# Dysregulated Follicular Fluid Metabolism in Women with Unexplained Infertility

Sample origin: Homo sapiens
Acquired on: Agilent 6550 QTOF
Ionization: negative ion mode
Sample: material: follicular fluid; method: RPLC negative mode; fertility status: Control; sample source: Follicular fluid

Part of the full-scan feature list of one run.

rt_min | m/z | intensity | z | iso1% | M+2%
11.69 | 970.8137 | 4.1e3 | - | - | -
11.69 | 933.8057 | 3.6e3 | - | - | -
11.76 | 949.8256 | 4.9e3 | 1 | 73 | -
11.76 | 492.9976 | 1.4e3 | - | - | -
11.81 | 853.6244 | 4.6e3 | - | - | -
11.81 | 874.5771 | 1.9e3 | - | - | -
11.81 | 646.9996 | 1.7e3 | - | - | -
11.81 | 244.9822 | 1.7e3 | - | - | -
11.81 | 312.9937 | 1.6e3 | - | - | -
11.88 | 884.6101 | 2.5e3 | - | - | -
11.88 | 868.6242 | 2.2e3 | - | - | -
11.88 | 380.9877 | 2.1e3 | - | - | -
11.88 | 218.9872 | 1.8e3 | - | - | -
11.88 | 246.9940 | 1.8e3 | - | - | -
11.88 | 278.9812 | 1.7e3 | - | - | -
11.88 | 518.9935 | 1.7e3 | - | - | -
11.88 | 314.9864 | 1.5e3 | - | - | -
11.94 | 769.6053 | 4.5e3 | 1 | 46 | -
11.94 | 394.9892 | 2.0e3 | - | - | -
11.94 | 286.9863 | 2.0e3 | - | - | -
11.94 | 386.9878 | 1.9e3 | - | - | -
11.94 | 510.9939 | 1.9e3 | - | - | -
11.94 | 432.9902 | 1.8e3 | - | - | -
11.94 | 920.6576 | 1.8e3 | - | - | -
11.94 | 292.9820 | 1.7e3 | - | - | -
11.94 | 444.9971 | 1.7e3 | - | - | -
11.94 | 384.9916 | 1.7e3 | - | - | -
11.94 | 894.6388 | 1.6e3 | - | - | -
11.94 | 392.9852 | 1.6e3 | - | - | -
11.94 | 632.9994 | 1.5e3 | - | - | -
11.94 | 755.0020 | 1.5e3 | - | - | -
11.94 | 262.9926 | 1.5e3 | - | - | -
11.94 | 193.0807 | 1.5e3 | - | - | -
11.94 | 226.9901 | 1.4e3 | - | - | -
11.94 | 817.0069 | 1.3e3 | - | - | -
11.94 | 789.0005 | 1.2e3 | - | - | -
12.01 | 743.5927 | 2.4e3 | - | - | -
12.01 | 610.9968 | 1.7e3 | - | - | -
12.01 | 136.8879 | 1.6e3 | - | - | -
12.01 | 488.9881 | 1.6e3 | - | - | -
12.01 | 688.9961 | 1.4e3 | - | - | -
12.01 | 260.9859 | 1.3e3 | - | - | -
12.01 | 767.0012 | 1.3e3 | - | - | -
12.09 | 922.6729 | 2.3e3 | - | - | -
12.09 | 912.6355 | 2.3e3 | - | - | -
12.09 | 342.9830 | 1.7e3 | - | - | -
12.09 | 502.9932 | 1.7e3 | - | - | -
12.09 | 310.9856 | 1.6e3 | - | - | -
12.09 | 564.9920 | 1.5e3 | - | - | -
12.09 | 700.9982 | 1.4e3 | - | - | -
12.15 | 958.7096 | 3.4e3 | - | - | -
12.15 | 783.6214 | 2.7e3 | - | - | -
12.15 | 910.6260 | 2.0e3 | - | - | -
12.15 | 914.6443 | 1.6e3 | - | - | -
12.23 | 998.7330 | 2.5e3 | - | - | -
12.23 | 952.7231 | 2.3e3 | - | - | -
12.23 | 745.5095 | 2.2e3 | - | - | -
12.23 | 298.9946 | 1.7e3 | - | - | -
12.23 | 326.9896 | 1.5e3 | - | - | -
12.23 | 891.5819 | 1.4e3 | - | - | -
12.29 | 938.7362 | 5.0e3 | 1 | 50 | -
12.29 | 974.7394 | 4.9e3 | 1 | 64 | 93
12.29 | 978.7350 | 3.4e3 | 1 | 64 | -
12.29 | 980.7485 | 2.7e3 | - | - | -
12.29 | 293.1675 | 1.7e3 | - | - | -
12.37 | 915.6153 | 3.0e3 | - | - | -
12.37 | 899.6313 | 1.3e3 | - | - | -
12.43 | 925.6461 | 2.9e3 | 1 | 52 | -
12.43 | 629.5468 | 2.0e3 | - | - | -
12.43 | 913.6393 | 2.0e3 | - | - | -
12.53 | 643.2299 | 2.8e3 | - | - | -
12.53 | 302.9829 | 2.2e3 | - | - | -
12.53 | 628.5500 | 2.0e3 | - | - | -
12.53 | 575.4572 | 1.9e3 | - | - | -
12.53 | 591.4498 | 1.8e3 | - | - | -
12.62 | 875.6611 | 2.5e3 | - | - | -
12.62 | 927.6585 | 1.9e3 | - | - | -
12.69 | 352.0484 | 2.0e3 | - | - | -
12.77 | 873.6786 | 4.6e3 | - | - | -
12.77 | 917.6270 | 3.6e3 | - | - | -
12.85 | 865.6519 | 4.6e3 | 1 | 53 | -
12.85 | 893.5864 | 4.0e3 | 1 | 56 | 72
12.93 | 879.5721 | 3.9e3 | - | - | -
12.93 | 268.9916 | 3.7e3 | - | - | -
12.93 | 423.3172 | 3.7e3 | - | - | -
12.93 | 198.9914 | 3.1e3 | - | - | -
12.93 | 881.5697 | 2.7e3 | - | - | -
12.93 | 895.0137 | 1.8e3 | - | - | -
13.02 | 376.9915 | 4.0e3 | - | - | -
13.02 | 614.9988 | 3.3e3 | - | - | -
13.02 | 965.5518 | 3.1e3 | - | - | -
13.02 | 250.9880 | 2.7e3 | - | - | -
13.02 | 205.0049 | 2.6e3 | - | - | -
13.02 | 367.2556 | 2.5e3 | - | - | -
13.09 | 191.0126 | 5.0e3 | - | - | -
13.09 | 230.9886 | 4.1e3 | - | - | -
13.09 | 544.8332 | 2.5e3 | - | - | -
13.09 | 933.0124 | 2.1e3 | - | - | -
13.09 | 873.0107 | 2.1e3 | - | - | -
13.18 | 288.9907 | 3.3e3 | - | - | -
13.18 | 967.5568 | 3.2e3 | - | - | -
13.18 | 273.0094 | 2.6e3 | - | - | -
13.18 | 540.8372 | 2.5e3 | - | - | -
13.18 | 232.9973 | 2.5e3 | - | - | -
13.18 | 193.0814 | 2.2e3 | - | - | -
13.18 | 569.3539 | 2.1e3 | - | - | -
13.25 | 222.9941 | 3.7e3 | - | - | -
13.25 | 542.9999 | 3.3e3 | - | - | -
13.25 | 542.8358 | 3.0e3 | - | - | -
13.33 | 880.5774 | 2.4e3 | - | - | -
13.33 | 871.0071 | 2.1e3 | - | - | -
13.41 | 292.9835 | 4.2e3 | - | - | -
13.41 | 276.9892 | 3.9e3 | - | - | -
13.41 | 206.9998 | 2.6e3 | - | - | -
13.41 | 909.0116 | 2.2e3 | - | - | -
13.48 | 282.9824 | 4.7e3 | - | - | -
13.48 | 583.0020 | 3.5e3 | - | - | -
13.48 | 241.0026 | 3.4e3 | - | - | -
13.48 | 218.9886 | 3.2e3 | - | - | -
13.48 | 244.9965 | 3.0e3 | - | - | -
13.58 | 298.9860 | 5.0e3 | - | - | -
13.58 | 299.0070 | 3.7e3 | - | - | -
13.58 | 937.0116 | 1.9e3 | - | - | -
13.58 | 172.9989 | 1.9e3 | - | - | -
13.66 | 476.9954 | 3.7e3 | - | - | -
13.66 | 167.0141 | 2.8e3 | - | - | -
13.66 | 208.9794 | 2.5e3 | - | - | -
13.74 | 218.9825 | 3.2e3 | - | - | -
13.74 | 206.9908 | 2.9e3 | - | - | -
13.74 | 174.9513 | 2.8e3 | - | - | -
13.82 | 456.9961 | 4.1e3 | - | - | -
13.82 | 260.9904 | 3.7e3 | - | - | -
13.82 | 188.9932 | 2.3e3 | - | - | -
13.82 | 687.5303 | 2.3e3 | - | - | -
13.82 | 939.0078 | 2.0e3 | - | - | -
13.91 | 410.9917 | 4.3e3 | - | - | -
13.91 | 921.0110 | 2.3e3 | - | - | -
13.99 | 270.9845 | 3.8e3 | - | - | -
13.99 | 833.5952 | 2.9e3 | - | - | -
13.99 | 790.5178 | 2.5e3 | - | - | -
14.08 | 332.9892 | 4.4e3 | - | - | -
14.08 | 244.9961 | 3.3e3 | - | - | -
14.08 | 583.2443 | 2.6e3 | - | - | -
14.08 | 750.5289 | 2.2e3 | - | - | -
14.17 | 237.0849 | 2.0e3 | - | - | -
14.17 | 590.2462 | 1.9e3 | - | - | -
14.25 | 230.9984 | 3.9e3 | - | - | -
14.25 | 196.9909 | 2.9e3 | - | - | -
14.25 | 949.0146 | 1.9e3 | - | - | -
14.33 | 246.9926 | 5.0e3 | - | - | -
14.33 | 244.9792 | 4.0e3 | - | - | -
14.33 | 208.9898 | 2.8e3 | - | - | -
14.33 | 853.5620 | 2.4e3 | - | - | -
14.33 | 269.8315 | 2.2e3 | - | - | -
14.33 | 566.3341 | 2.2e3 | - | - | -
14.33 | 913.0092 | 2.2e3 | - | - | -
14.33 | 903.5047 | 2.0e3 | - | - | -
14.43 | 366.9890 | 4.5e3 | - | - | -
14.50 | 832.5819 | 4.5e3 | - | - | -
14.50 | 190.9894 | 3.8e3 | - | - | -
14.50 | 857.5973 | 3.0e3 | - | - | -
14.50 | 740.5179 | 2.2e3 | - | - | -
14.60 | 902.4986 | 3.6e3 | - | - | -
14.60 | 878.5741 | 3.0e3 | - | - | -
14.60 | 770.5481 | 3.0e3 | - | - | -
14.60 | 800.5222 | 2.4e3 | - | - | -
14.60 | 898.4737 | 2.1e3 | - | - | -
14.60 | 860.5034 | 1.9e3 | - | - | -
14.68 | 222.9946 | 3.9e3 | - | - | -
14.68 | 206.9838 | 3.1e3 | - | - | -
14.68 | 904.5059 | 2.9e3 | - | - | -
14.68 | 167.0147 | 2.7e3 | - | - | -
14.68 | 806.5479 | 2.6e3 | - | - | -
14.78 | 874.4743 | 3.7e3 | - | - | -
14.78 | 947.0107 | 2.2e3 | - | - | -
14.87 | 667.0084 | 3.6e3 | - | - | -
14.87 | 250.9898 | 3.0e3 | - | - | -
14.87 | 833.5070 | 2.3e3 | - | - | -
14.87 | 927.0095 | 2.1e3 | - | - | -
14.87 | 917.0105 | 2.0e3 | - | - | -
14.96 | 278.9818 | 5.0e3 | - | - | -
14.96 | 879.5073 | 3.1e3 | - | - | -
14.96 | 925.0104 | 2.5e3 | - | - | -
14.96 | 863.5413 | 2.4e3 | - | - | -
14.96 | 881.5122 | 2.4e3 | - | - | -
14.96 | 141.8640 | 2.2e3 | - | - | -
15.04 | 843.5280 | 5.0e3 | - | - | -
15.04 | 168.8285 | 4.9e3 | - | - | -
15.04 | 218.9821 | 4.4e3 | - | - | -
15.04 | 853.4787 | 3.3e3 | - | - | -
15.04 | 218.9979 | 2.8e3 | - | - | -
15.04 | 857.5093 | 2.4e3 | - | - | -
15.04 | 929.0106 | 2.2e3 | - | - | -
15.04 | 871.5519 | 2.1e3 | - | - | -
15.14 | 348.9899 | 4.9e3 | - | - | -
15.14 | 244.9860 | 4.8e3 | - | - | -
15.14 | 852.5578 | 4.6e3 | - | - | -
15.14 | 876.4801 | 4.5e3 | 1 | 48 | -
15.14 | 768.5273 | 3.0e3 | - | - | -
15.14 | 757.0028 | 2.8e3 | - | - | -
15.22 | 848.5655 | 5.0e3 | - | - | -
15.22 | 534.9959 | 3.9e3 | - | - | -
15.22 | 797.5245 | 3.3e3 | - | - | -
15.22 | 910.4347 | 2.6e3 | - | - | -
15.22 | 778.5345 | 2.3e3 | - | - | -
15.22 | 909.0097 | 2.2e3 | - | - | -
15.22 | 895.0076 | 2.1e3 | - | - | -
15.22 | 935.0109 | 1.9e3 | - | - | -
15.31 | 870.5486 | 4.1e3 | - | - | -
15.31 | 654.9992 | 3.6e3 | - | - | -
15.31 | 743.5278 | 2.8e3 | - | - | -
15.31 | 919.0090 | 2.2e3 | - | - | -
15.31 | 875.4785 | 2.1e3 | - | - | -
15.40 | 856.5811 | 5.0e3 | - | - | -
15.40 | 880.5083 | 4.0e3 | 2 | 56 | -
15.40 | 936.4511 | 2.3e3 | - | - | -
15.40 | 888.5333 | 2.3e3 | - | - | -
15.49 | 476.9965 | 4.2e3 | - | - | -
15.49 | 417.0621 | 2.7e3 | - | - | -
15.49 | 938.4607 | 2.1e3 | - | - | -
15.57 | 730.9965 | 2.7e3 | - | - | -
15.57 | 744.5372 | 2.4e3 | - | - | -
15.57 | 945.0112 | 2.1e3 | - | - | -
15.57 | 939.0093 | 1.9e3 | - | - | -
15.67 | 975.0094 | 2.0e3 | - | - | -
15.86 | 328.9884 | 4.6e3 | - | - | -
15.94 | 320.9877 | 4.4e3 | - | - | -
15.94 | 270.9814 | 4.3e3 | - | - | -
15.94 | 572.9969 | 3.9e3 | - | - | -
15.94 | 590.2468 | 2.1e3 | - | - | -
16.04 | 128.8876 | 5.1e3 | - | - | -
16.04 | 908.4334 | 2.3e3 | - | - | -
16.13 | 937.0063 | 2.0e3 | - | - | -
16.13 | 931.0087 | 1.8e3 | - | - | -
16.22 | 150.8835 | 2.9e3 | - | - | -
16.22 | 905.5732 | 2.5e3 | - | - | -
16.22 | 961.0114 | 2.0e3 | - | - | -
16.28 | 122.8896 | 1.9e3 | - | - | -
16.37 | 822.6162 | 4.4e3 | - | - | -
16.37 | 590.9983 | 3.5e3 | - | - | -
16.37 | 159.8427 | 2.6e3 | - | - | -
16.45 | 170.8278 | 3.9e3 | - | - | -
16.45 | 833.6050 | 3.5e3 | - | - | -
16.45 | 271.8280 | 3.3e3 | - | - | -
16.45 | 233.8576 | 2.8e3 | - | - | -
16.45 | 583.2443 | 2.4e3 | - | - | -
16.61 | 326.9893 | 4.9e3 | - | - | -
16.70 | 602.9972 | 5.2e3 | - | - | -
16.70 | 552.9963 | 5.2e3 | - | - | -
16.70 | 699.0004 | 5.2e3 | - | - | -
16.70 | 560.9969 | 5.1e3 | - | - | -
16.70 | 661.0000 | 5.1e3 | - | - | -
16.70 | 612.9978 | 5.1e3 | - | - | -
16.70 | 687.0001 | 5.1e3 | - | - | -
16.70 | 683.0026 | 5.1e3 | - | - | -
16.70 | 610.9991 | 5.1e3 | - | - | -
16.70 | 578.9981 | 5.1e3 | - | - | -
16.70 | 695.0004 | 5.0e3 | - | - | -
16.70 | 642.9993 | 5.0e3 | - | - | -
16.70 | 580.9967 | 5.0e3 | - | - | -
16.70 | 166.9890 | 5.0e3 | - | - | -
16.70 | 202.9894 | 5.0e3 | - | - | -
16.70 | 715.0026 | 5.0e3 | - | - | -
16.70 | 747.0034 | 5.0e3 | - | - | -
16.70 | 606.9976 | 4.9e3 | - | - | -
16.70 | 616.9974 | 4.9e3 | - | - | -
16.70 | 745.0030 | 4.9e3 | - | - | -
16.70 | 620.9989 | 4.9e3 | - | - | -
16.70 | 140.9912 | 4.9e3 | - | - | -
16.70 | 592.9984 | 4.9e3 | - | - | -
16.70 | 570.9973 | 4.9e3 | - | - | -
16.70 | 779.0047 | 4.9e3 | - | - | -
16.70 | 638.9986 | 4.8e3 | - | - | -
16.70 | 769.0025 | 4.8e3 | - | - | -
16.70 | 576.9981 | 4.8e3 | - | - | -
16.70 | 679.0004 | 4.8e3 | - | - | -
16.70 | 645.0000 | 4.8e3 | - | - | -
16.70 | 624.9982 | 4.8e3 | - | - | -
16.70 | 713.0011 | 4.7e3 | - | - | -
16.70 | 630.9983 | 4.7e3 | - | - | -
16.70 | 783.0046 | 4.7e3 | - | - | -
16.70 | 759.0039 | 4.7e3 | - | - | -
16.70 | 628.9999 | 4.7e3 | - | - | -
16.70 | 672.9998 | 4.7e3 | - | - | -
16.70 | 693.0013 | 4.7e3 | - | - | -
16.70 | 727.0025 | 4.7e3 | - | - | -
16.70 | 656.9997 | 4.6e3 | - | - | -
16.70 | 608.9988 | 4.6e3 | - | - | -
16.70 | 648.9994 | 4.6e3 | - | - | -
16.70 | 911.0099 | 4.6e3 | - | - | -
16.70 | 222.9922 | 4.6e3 | - | - | -
16.70 | 809.0048 | 4.5e3 | - | - | -
16.70 | 705.0012 | 4.5e3 | - | - | -
16.70 | 761.0039 | 4.5e3 | - | - | -
16.70 | 833.0052 | 4.5e3 | 2 | 113 | -
16.70 | 691.0015 | 4.5e3 | - | - | -
16.70 | 737.0013 | 4.5e3 | - | - | -
16.70 | 652.9998 | 4.5e3 | - | - | -
16.70 | 128.9922 | 4.5e3 | - | - | -
16.70 | 685.0016 | 4.4e3 | - | - | -
16.70 | 741.0028 | 4.4e3 | - | - | -
16.70 | 634.9989 | 4.4e3 | - | - | -
16.70 | 640.9989 | 4.4e3 | - | - | -
16.70 | 707.0021 | 4.3e3 | - | - | -
16.70 | 731.0025 | 4.3e3 | - | - | -
16.70 | 659.0006 | 4.3e3 | - | - | -
16.70 | 843.0066 | 4.3e3 | - | - | -
16.70 | 749.0022 | 4.3e3 | - | - | -
16.70 | 739.0019 | 4.3e3 | - | - | -
16.70 | 793.0039 | 4.2e3 | - | - | -
16.70 | 689.0012 | 4.2e3 | - | - | -
16.70 | 835.5210 | 4.2e3 | - | - | -
16.70 | 671.0010 | 4.2e3 | - | - | -
16.70 | 717.0013 | 4.2e3 | - | - | -
16.70 | 703.0025 | 4.2e3 | - | - | -
16.70 | 763.0038 | 4.2e3 | - | - | -
16.70 | 861.0062 | 4.2e3 | - | - | -
16.70 | 807.0040 | 4.1e3 | - | - | -
16.70 | 743.0029 | 4.1e3 | - | - | -
16.70 | 791.0054 | 4.1e3 | - | - | -
16.70 | 238.9896 | 4.1e3 | - | - | -
16.70 | 815.0047 | 4.0e3 | - | - | -
16.70 | 212.9929 | 4.0e3 | - | - | -
16.70 | 721.0034 | 4.0e3 | - | - | -
16.70 | 787.0041 | 4.0e3 | - | - | -
16.70 | 883.0079 | 4.0e3 | - | - | -
16.70 | 725.0022 | 3.9e3 | - | - | -
16.70 | 793.5840 | 3.9e3 | - | - | -
16.70 | 865.0067 | 3.9e3 | - | - | -
16.70 | 839.0064 | 3.9e3 | - | - | -
16.70 | 723.0020 | 3.9e3 | - | - | -
16.70 | 775.0038 | 3.9e3 | - | - | -
16.70 | 857.0067 | 3.9e3 | - | - | -
16.70 | 811.0050 | 3.9e3 | - | - | -
16.70 | 879.0076 | 3.8e3 | - | - | -
16.70 | 819.0048 | 3.8e3 | - | - | -
16.70 | 847.0063 | 3.8e3 | - | - | -
16.70 | 813.0050 | 3.8e3 | - | - | -
16.70 | 821.0065 | 3.8e3 | - | - | -
16.70 | 915.0092 | 3.8e3 | - | - | -
16.70 | 805.0061 | 3.8e3 | - | - | -
16.70 | 825.0057 | 3.8e3 | - | - | -
16.70 | 867.0075 | 3.8e3 | - | - | -
16.70 | 771.0037 | 3.8e3 | - | - | -
16.70 | 777.0038 | 3.8e3 | - | - | -
16.70 | 795.0038 | 3.8e3 | - | - | -
16.70 | 152.9924 | 3.7e3 | - | - | -
16.70 | 837.0052 | 3.7e3 | - | - | -
16.70 | 823.0058 | 3.7e3 | - | - | -
16.70 | 803.0059 | 3.7e3 | - | - | -
16.70 | 765.0051 | 3.7e3 | - | - | -
16.70 | 907.0069 | 3.7e3 | - | - | -
16.70 | 871.0077 | 3.7e3 | - | - | -
16.70 | 174.9942 | 3.7e3 | - | - | -
16.70 | 943.0090 | 3.7e3 | - | - | -
16.70 | 753.0034 | 3.7e3 | - | - | -
16.70 | 895.0061 | 3.7e3 | - | - | -
16.70 | 841.0057 | 3.6e3 | - | - | -
16.70 | 799.0052 | 3.6e3 | - | - | -
16.70 | 767.0051 | 3.6e3 | - | - | -
16.70 | 845.0058 | 3.6e3 | - | - | -
16.70 | 893.0094 | 3.5e3 | - | - | -
16.70 | 901.0064 | 3.5e3 | - | - | -
16.70 | 817.0072 | 3.5e3 | - | - | -
16.70 | 933.0078 | 3.5e3 | - | - | -
16.70 | 887.0087 | 3.5e3 | - | - | -
16.70 | 873.0073 | 3.5e3 | - | - | -
16.70 | 853.0061 | 3.4e3 | - | - | -
16.70 | 889.0065 | 3.4e3 | - | - | -
16.70 | 831.0056 | 3.4e3 | - | - | -
16.70 | 849.0060 | 3.4e3 | - | - | -
16.70 | 897.0095 | 3.3e3 | - | - | -
16.70 | 877.0069 | 3.3e3 | - | - | -
16.70 | 869.0058 | 3.3e3 | - | - | -
16.70 | 921.0091 | 3.2e3 | - | - | -
16.70 | 891.0088 | 3.2e3 | - | - | -
16.70 | 132.9867 | 3.1e3 | - | - | -
16.70 | 767.5314 | 2.6e3 | - | - | -
16.78 | 198.9891 | 5.1e3 | - | - | -
16.78 | 144.9883 | 4.9e3 | - | - | -
16.78 | 176.9932 | 4.9e3 | - | - | -
16.78 | 158.9834 | 4.9e3 | - | - | -
16.78 | 210.9933 | 4.5e3 | - | - | -
16.78 | 206.9849 | 4.4e3 | - | - | -
16.78 | 234.9918 | 4.4e3 | - | - | -
16.78 | 765.5483 | 4.2e3 | - | - | -
16.78 | 829.6288 | 3.1e3 | - | - | -
16.78 | 188.9931 | 2.9e3 | - | - | -
16.85 | 151.8696 | 5.1e3 | - | - | -
16.85 | 200.7996 | 4.7e3 | - | - | -
16.85 | 735.5082 | 4.1e3 | - | - | -
16.85 | 687.5308 | 4.0e3 | - | - | -
16.85 | 100.9243 | 4.0e3 | - | - | -
16.85 | 203.7935 | 3.7e3 | - | - | -
16.85 | 142.9212 | 3.5e3 | - | - | -
16.91 | 544.3087 | 4.9e3 | - | - | -
16.91 | 590.3318 | 4.4e3 | - | - | -
16.91 | 143.9279 | 4.3e3 | - | - | -
16.91 | 132.9189 | 3.8e3 | - | - | -
16.91 | 269.8313 | 3.4e3 | - | - | -
